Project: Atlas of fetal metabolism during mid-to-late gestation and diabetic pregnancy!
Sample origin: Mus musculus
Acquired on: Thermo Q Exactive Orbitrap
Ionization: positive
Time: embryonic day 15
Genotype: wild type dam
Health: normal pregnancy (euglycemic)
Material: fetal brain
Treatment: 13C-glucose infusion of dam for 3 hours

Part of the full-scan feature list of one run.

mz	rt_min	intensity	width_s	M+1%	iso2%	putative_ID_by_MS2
104.071	5.42	2.2e6	47	5	-
487.176	5.42	1.7e6	19	20	4
148.096	5.42	1.7e6	25	6	-	C6H14NO3+
112.050	5.42	1.6e6	25	4	-
266.073	5.47	3.9e5	28	11	-
329.172	5.52	4.3e5	25	13	4
118.072	5.52	4.0e5	19	5	-
118.099	5.52	2.9e5	13	-	-
72.081	5.58	1.3e6	22	5	-
282.118	5.58	7.2e5	25	12	-
173.091	5.58	4.1e5	25	9	-
267.057	5.58	3.7e5	25	11	-
373.170	5.58	2.5e5	19	15	-
118.082	5.58	2.4e5	25	-	-
118.083	5.58	2.3e5	25	-	-
130.086	5.63	1.8e7	16	0	1	C6H12NO2+
131.089	5.63	1.5e6	19	3	-
341.172	5.63	7.3e5	19	14	4
84.081	5.63	2.3e5	19	-	-
116.070	5.68	3.0e7	9	-	-
170.092	5.68	4.2e6	25	7	-	C7H12N3O2+
152.056	5.68	5.5e5	28	5	-
70.066	5.73	4.8e5	9	-	-
117.068	5.79	8.7e5	19	16	-
116.103	5.79	6.6e5	12	-	-
116.070	5.84	2.5e8	12	8	4
117.074	5.84	1.7e7	12	-	-
133.060	5.84	9.7e5	25	5	-
189.122	5.84	5.0e5	25	11	6
115.050	5.84	2.9e5	25	-	-
116.066	5.89	1.9e6	25	7	4
116.065	5.89	6.6e5	25	-	-
116.061	5.89	5.3e5	28	-	-
328.160	5.89	4.1e5	37	31	-
248.123	5.89	3.2e5	22	13	-
231.133	5.94	5.1e6	25	15	7	C10H19N2O4+
116.057	5.94	2.4e6	28	8	4
116.067	5.94	2.3e6	28	6	4
116.104	5.94	1.3e6	12	8	-
116.038	5.94	1.1e6	31	-	-
138.052	5.94	1.0e6	25	9	4
116.053	5.94	7.9e5	22	9	9
116.087	5.94	5.4e5	16	13	-
182.080	5.99	7.5e6	25	9	-	Tyrosine, C9H11NO3 [M+H]+
116.073	5.99	3.5e6	22	-	-
116.074	5.99	2.7e6	34	-	-
116.056	5.99	2.5e6	16	8	3
116.075	5.99	2.3e6	22	-	-
117.068	5.99	8.9e5	22	-	-
116.077	5.99	7.3e5	25	-	-
136.075	5.99	6.5e5	22	9	-
117.076	5.99	6.1e5	19	-	-
250.050	5.99	3.5e5	44	7	9
118.077	6.05	9.0e6	34	16	4
327.156	6.05	2.7e6	40	-	-
116.085	6.05	2.2e6	19	3	-
116.058	6.05	1.8e6	22	11	5
116.037	6.05	5.4e5	16	-	-
165.054	6.05	5.1e5	28	11	7
162.112	6.10	5.9e7	9	8	2	C7H16NO3+
166.052	6.10	9.4e5	19	4	4
146.081	6.10	8.4e5	25	7	-	C6H12NO3+
116.078	6.10	3.2e5	25	-	-
161.091	6.10	2.8e5	25	-	-
143.081	6.15	1.1e6	16	7	-
116.063	6.15	5.0e5	34	-	-
116.088	6.15	3.6e5	28	-	-
162.118	6.25	2.1e6	19	-	-
162.116	6.25	2.0e6	19	-	-
162.120	6.25	1.7e6	15	-	-
122.081	6.25	1.6e6	25	5	-
162.091	6.25	1.3e6	19	9	-
197.089	6.25	8.0e5	22	7	-
116.085	6.25	7.3e5	12	-	-
162.122	6.25	6.3e5	13	-	-
162.057	6.25	4.0e5	28	-	-
203.138	6.25	3.8e5	22	-	-
160.138	6.25	3.5e5	16	-	-
160.140	6.25	3.2e5	19	-	-
162.085	6.25	3.0e5	22	-	-
160.155	6.25	2.7e5	28	-	-
162.112	6.30	1.8e8	22	8	1	C7H16NO3+
160.133	6.30	3.5e7	25	0	4
161.136	6.30	3.0e6	25	7	4
385.127	6.30	1.1e6	22	17	5	C14H20N6O5S [M+H]+
163.109	6.30	6.9e5	25	-	-
333.167	6.30	2.5e5	25	-	-
175.107	6.36	7.7e6	25	8	1
146.117	6.36	2.5e6	22	7	-	C7H16NO2+
162.106	6.36	1.1e6	25	-	-
162.101	6.36	2.4e5	25	-	-
247.057	6.41	6.3e5	22	7	-
104.071	6.46	2.4e6	41	4	-
284.133	6.51	5.3e5	22	11	20	C10H22NO8+
203.052	6.51	3.3e5	19	15	-
322.105	6.57	4.7e5	22	14	4
315.157	6.57	3.1e5	41	14	6
349.116	6.62	3.7e6	22	13	4	C12H21N4O6S+
241.128	6.67	2.5e5	22	12	-
102.055	6.73	3.6e6	10	7	1
229.117	6.73	1.2e6	47	12	-
205.067	6.73	1.2e6	22	11	4
134.081	6.73	1.0e6	22	5	-
120.079	6.73	6.5e5	13	5	-
406.130	6.73	2.9e5	22	16	-
212.128	6.73	2.3e5	44	-	-
74.060	6.78	1.7e6	13	4	-
142.047	6.78	6.9e5	16	-	-
148.096	6.78	5.8e5	22	6	-
120.100	6.78	2.3e5	22	-	-
310.112	6.78	2.3e5	22	12	25
120.071	6.78	2.3e5	16	-	-
120.065	6.83	8.9e7	19	0	1	C4H10NO3+
102.055	6.83	5.3e6	19	4	1
121.069	6.83	3.9e6	19	2	-
191.102	6.83	1.7e6	19	8	-
331.152	6.83	1.0e6	25	15	5
276.190	6.83	7.6e5	19	16	-
219.047	6.83	4.3e5	12	-	-
233.062	6.83	3.6e5	16	25	19
212.094	6.88	3.1e7	38	7	4	C7H18NO4S+
263.072	6.88	1.2e6	15	12	-
121.062	6.88	3.5e5	22	-	-
120.069	6.88	3.1e5	28	-	-
360.148	6.88	2.9e5	15	16	-
189.086	6.88	2.3e5	22	13	-
118.086	6.93	1.2e6	715	-	-	C5H12NO2+
120.051	6.93	7.4e5	25	5	-
194.084	6.93	5.3e5	302	-	-
120.081	6.93	2.3e5	15	-	-
170.057	6.98	1.1e6	15	-	-
495.107	6.98	4.7e5	18	-	-
247.139	6.98	3.6e5	15	-	-
343.152	6.98	3.4e5	18	-	-
620.122	6.98	3.1e5	15	-	-
745.135	6.98	2.5e5	12	-	-
132.065	7.03	1.4e7	12	3	-
245.079	7.03	2.4e6	18	7	5
108.011	7.03	1.7e6	9	-	-
231.144	7.03	5.7e5	21	-	-
336.086	7.03	2.8e5	15	-	-
174.087	7.03	2.6e5	18	-	-
258.109	7.09	2.0e8	15	9	1	C8H21NO6P+
362.082	7.09	8.7e5	18	-	-
284.105	7.09	8.3e5	15	10	-
133.068	7.09	8.1e5	18	-	-
167.048	7.09	7.2e5	18	-	-
259.107	7.09	5.7e5	15	-	-
262.102	7.09	5.4e5	15	-	-
124.999	7.09	4.1e5	15	-	-
126.025	7.09	3.0e5	15	-	-
283.109	7.09	2.6e5	15	-	-
361.086	7.09	2.4e5	15	-	-
126.059	7.09	2.3e5	24	-	-
92.061	7.09	2.3e5	12	-	-
126.022	7.13	7.6e7	24	2	5
251.035	7.13	2.0e7	18	3	8
143.048	7.13	5.5e6	24	2	5
376.049	7.13	3.5e6	15	7	13
108.011	7.13	2.6e6	14	-	-
258.123	7.13	1.2e6	15	-	-
626.078	7.13	9.0e5	15	16	29
393.076	7.13	7.5e5	15	-	-
518.090	7.13	7.3e5	15	12	-
148.003	7.13	5.7e5	33	-	-
258.059	7.13	4.1e5	9	-	-
257.079	7.13	3.3e5	21	-	-
104.107	7.13	3.2e5	15	-	-
133.073	7.18	8.9e6	11	-	-
130.050	7.18	2.2e6	9	-	-
501.064	7.18	1.4e6	15	12	15
465.097	7.18	1.4e6	14	13	7
149.082	7.18	1.3e6	9	-	-
127.021	7.18	6.4e5	21	-	-
715.125	7.18	3.1e5	14	-	-
127.019	7.18	2.2e5	24	-	-
90.055	7.23	1.2e7	27	9	5
215.069	7.23	7.1e6	17	10	4
132.061	7.23	6.1e6	18	6	-
132.070	7.23	5.3e6	18	-	-
389.178	7.23	4.2e6	17	11	-
132.055	7.23	2.2e6	24	-	-
93.065	7.23	2.2e6	24	-	-
132.057	7.23	1.7e6	30	-	-
218.079	7.23	1.0e6	17	-	-
590.111	7.23	5.3e5	14	-	-
132.071	7.28	6.0e6	21	-	-
132.087	7.28	3.7e6	18	-	-
132.096	7.28	2.7e6	12	-	-
132.197	7.28	8.4e5	30	-	-
522.117	7.28	2.5e5	24	-	-
132.076	7.33	1.0e9	27	5	-	C4H10N3O2+
263.145	7.33	2.4e7	21	9	1	C8H19N6O4+
133.073	7.33	1.1e7	18	5	-
264.142	7.33	4.0e5	21	-	-
132.081	7.38	7.4e6	24	-	-
132.080	7.38	5.4e6	27	-	-
132.117	7.38	3.6e6	21	-	-
132.083	7.38	2.5e6	30	-	-
72.055	7.38	4.9e5	24	-	-
87.079	7.38	4.2e5	27	-	-
258.075	7.38	2.9e5	30	-	-
235.041	7.38	2.7e5	18	-	-
132.059	7.43	9.8e6	27	-	-
348.068	7.43	3.6e6	27	13	-
132.035	7.43	3.0e6	21	-	-
664.113	7.43	2.7e6	24	27	10
110.027	7.43	1.6e6	24	-	-
132.084	7.43	1.3e6	30	-	-
332.560	7.43	8.8e5	24	24	-
278.145	7.43	6.8e5	18	-	-
361.163	7.43	2.8e5	21	-	-
132.072	7.48	5.5e6	18	-	-
133.060	7.48	4.1e6	27	7	-
114.066	7.48	1.6e6	33	-	-
230.095	7.48	9.1e5	30	13	-
343.163	7.48	8.7e5	36	15	-
147.056	7.48	6.7e5	15	-	-
217.128	7.48	5.0e5	24	-	-
84.045	7.48	3.1e5	24	-	-
101.071	7.48	2.3e5	39	-	-
147.076	7.53	6.9e7	27	12	9	Glutamine, C5H10N2O3 [M+H]+
130.050	7.53	9.2e6	30	13	-
148.073	7.53	6.0e5	27	-	-
293.144	7.53	5.6e5	18	-	-
151.089	7.53	2.5e5	21	-	-
147.057	7.58	6.3e5	9	-	-
147.097	7.58	4.7e5	15	-	-
147.070	7.58	4.3e5	18	-	-
473.118	7.58	4.2e5	18	-	-
90.055	7.63	2.1e6	18	-	-
106.077	7.63	5.5e5	9	-	-
190.118	7.63	4.3e5	18	-	-
110.071	7.63	3.3e5	24	-	-
104.071	7.68	1.9e7	9	-	-
308.089	7.68	1.4e7	21	11	4
446.185	7.68	1.1e6	18	19	-	C16H32NO13+
330.071	7.68	3.9e5	18	-	-
146.092	7.68	3.0e5	18	-	-
615.172	7.68	2.4e5	15	60	-
278.123	7.73	6.2e5	18	12	-
152.073	7.73	2.5e5	12	-	-
146.117	7.78	3.0e6	18	9	14
86.060	7.78	2.4e6	12	12	7
315.157	7.78	1.7e6	33	22	11
106.050	7.78	1.5e6	15	8	-
491.155	7.78	1.0e6	21	19	-
315.142	7.78	7.9e5	21	10	-
190.070	7.78	5.6e5	21	-	-
104.082	7.78	5.5e5	15	13	-
105.074	7.83	6.3e6	18	-	-
216.062	7.83	4.5e6	24	6	-
106.077	7.83	4.3e6	21	14	2
87.044	7.83	2.9e6	21	12	8
104.058	7.83	4.4e5	24	-	-
104.074	7.83	3.4e5	21	-	-
184.035	7.83	2.8e5	24	-	-
104.073	7.83	2.8e5	24	-	-
184.099	7.88	3.0e6	34	-	-
184.066	7.88	2.7e6	27	-	-
184.091	7.88	1.3e6	15	-	-
399.127	7.88	1.3e6	18	11	-
184.051	7.88	8.7e5	18	-	-
184.059	7.88	7.3e5	21	-	-
104.082	7.88	5.3e5	21	13	-
184.038	7.88	5.0e5	34	-	-
367.213	7.88	2.3e5	21	-	-
104.078	7.88	2.3e5	15	-	-
184.073	7.93	3.9e8	27	5	1	C5H15NO4P+
367.138	7.93	3.9e7	18	11	2	C10H29N2O8P2+
148.060	7.93	3.0e7	27	-	-	glutamic acid, C5H9NO4 [M+H]+
149.063	7.93	7.6e6	27	-	-
150.067	7.93	7.0e6	24	20	6
86.060	7.93	2.3e6	15	12	8
185.070	7.93	1.3e6	27	-	-
76.040	7.93	1.1e6	15	5	-
550.203	7.93	5.4e5	15	-	-
104.060	7.93	4.6e5	24	-	-
124.999	7.93	4.0e5	24	-	-
98.984	7.93	2.8e5	18	-	-
102.055	7.93	2.7e5	36	-	-
105.074	7.98	4.0e6	16	-	-
162.075	7.98	1.6e6	12	10	-
395.159	7.98	1.4e6	34	15	4
184.006	7.98	1.1e6	24	-	-
184.055	7.98	1.1e6	21	-	-
184.084	7.98	1.0e6	24	-	-
184.103	7.98	8.6e5	25	-	-
427.104	7.98	7.0e5	24	15	-
183.873	7.98	2.7e5	27	-	-
184.069	8.03	4.1e6	34	-	-
184.044	8.03	2.4e6	24	7	-
206.055	8.03	7.6e5	31	-	-
184.089	8.03	7.1e5	27	-	-
339.141	8.03	3.7e5	27	-	-
389.120	8.03	2.9e5	21	-	-
118.061	8.08	6.9e5	9	9	-
359.167	8.08	3.9e5	22	-	-
582.208	8.08	2.5e5	15	31	-
176.055	8.14	1.1e7	22	7	2
158.044	8.14	1.4e6	22	7	-
164.073	8.14	4.6e5	22	8	-
381.101	8.14	3.4e5	15	-	-
168.043	8.14	2.6e5	22	-	-
176.102	8.19	6.6e6	25	10	2
399.143	8.19	6.3e6	22	18	4	S-adenosyl-L-methionine, C15H22N6O5S [M+H]+
134.044	8.19	4.6e6	22	16	8
159.076	8.19	9.9e5	25	10	-
106.077	8.19	6.6e5	19	-	-
246.078	8.19	2.4e5	25	-	-
118.061	8.24	1.6e6	12	4	-	C3H8N3O2+
245.112	8.24	3.0e5	22	13	-
511.094	8.24	2.6e5	16	17	-
489.113	8.29	7.0e6	19	15	4	Citicoline, C14H26N4O11P2 [M+H]+
245.060	8.29	8.2e5	19	16	-
378.069	8.29	2.2e5	22	15	-
173.020	8.34	1.9e6	19	11	6
176.030	8.34	3.1e5	19	-	-
262.049	8.40	1.9e6	50	-	-
118.061	8.40	8.2e5	13	-	-
276.118	8.40	3.2e5	22	20	-
231.097	8.45	6.5e5	19	11	-
325.042	8.45	5.4e5	19	13	-
423.077	8.45	3.1e5	13	-	-
395.107	8.45	2.7e5	16	-	-
212.042	8.50	6.9e6	16	4	1
608.086	8.50	2.0e6	19	21	8
625.113	8.50	6.8e5	19	24	12
204.086	8.50	4.0e5	19	10	-
191.065	8.50	3.4e5	19	8	-
423.129	8.50	2.9e5	16	-	-
428.035	8.55	5.2e6	22	12	3
192.032	8.55	3.0e6	22	12	5
195.042	8.55	6.7e5	22	4	4
212.090	8.55	3.3e5	32	-	-
353.060	8.61	5.5e5	16	6	-
569.053	8.61	5.2e5	19	16	5
325.091	8.66	3.3e5	22	7	-
241.048	8.66	2.3e5	19	-	-
142.026	8.71	2.0e7	22	0	1
156.076	8.71	1.1e7	66	7	1	C6H9N3O2 [M+H]+
283.044	8.71	3.0e6	22	4	2	C4H17N2O8P2+
353.112	8.71	8.7e5	22	9	4
143.029	8.71	4.3e5	22	-	-
424.063	8.77	1.2e6	19	6	3
565.081	8.77	4.8e5	16	11	-
110.071	8.77	3.7e5	54	-	-
223.074	8.82	2.3e5	25	-	-
164.008	8.87	3.1e5	38	-	-
268.102	8.87	2.6e5	22	11	-	C9H18NO8+
338.075	8.92	2.4e5	22	9	-
324.057	9.03	3.0e5	25	9	-
308.090	9.08	4.7e6	47	11	4
198.097	9.08	2.6e6	16	7	1
447.066	9.08	1.5e6	19	13	3
120.065	9.08	6.7e5	35	4	-
279.046	9.08	3.7e5	16	-	-
212.094	9.13	2.5e7	143	8	5	C7H18NO4S+
203.052	9.13	5.6e6	22	7	1
244.078	9.13	1.7e6	19	9	-
171.112	9.13	1.6e6	130	8	1	C8H15N2O2+
383.114	9.13	6.3e5	19	13	-
191.066	9.18	4.0e5	19	10	-
261.036	9.18	4.0e5	22	16	12
291.129	9.34	4.5e5	16	30	14
584.086	9.45	5.5e5	19	36	23	Uridine diphosphate glucose, C15H24N2O17P2 [M+NH4]+
427.093	9.45	4.5e5	19	14	8
405.007	9.50	2.8e5	29	12	-
205.154	9.50	2.3e5	22	10	-
194.084	9.55	5.6e5	626	8	5
508.001	9.60	5.1e6	22	13	4
570.996	9.60	1.4e6	25	27	15
529.968	9.60	7.0e5	25	25	16
422.034	9.60	6.0e5	22	11	4
364.063	9.60	5.4e5	19	12	-
239.138	9.60	4.4e5	596	13	-	C12H19N2O3+
709.932	9.60	3.7e5	48	-	-
621.442	9.60	3.5e5	48	-	-
525.027	9.60	3.2e5	22	11	4
710.075	9.60	3.1e5	48	-	-
621.191	9.60	2.4e5	38	57	-
709.789	9.60	2.3e5	51	-	-
621.316	9.66	3.3e5	45	-	-
243.073	9.71	7.2e5	32	-	-
278.062	9.71	6.4e5	19	16	9
261.036	9.71	3.8e5	19	16	-
242.641	9.71	3.7e5	22	19	-
710.218	9.71	2.9e5	51	-	-
375.113	9.71	2.5e5	19	13	-
175.144	9.81	2.1e6	25	8	-	C8H19N2O2+
131.118	9.87	3.5e5	25	13	19
305.096	9.92	1.1e7	16	13	3
631.168	9.92	1.7e6	16	27	9	C22H32N4NaO16+
408.159	9.92	1.1e6	19	18	4
148.060	9.92	1.1e6	19	7	-
475.201	9.92	2.9e5	19	22	-
609.186	9.92	2.9e5	13	28	-
327.078	9.97	1.6e6	19	13	3
404.024	9.97	2.3e5	19	10	-
343.052	10.03	3.5e5	22	14	7
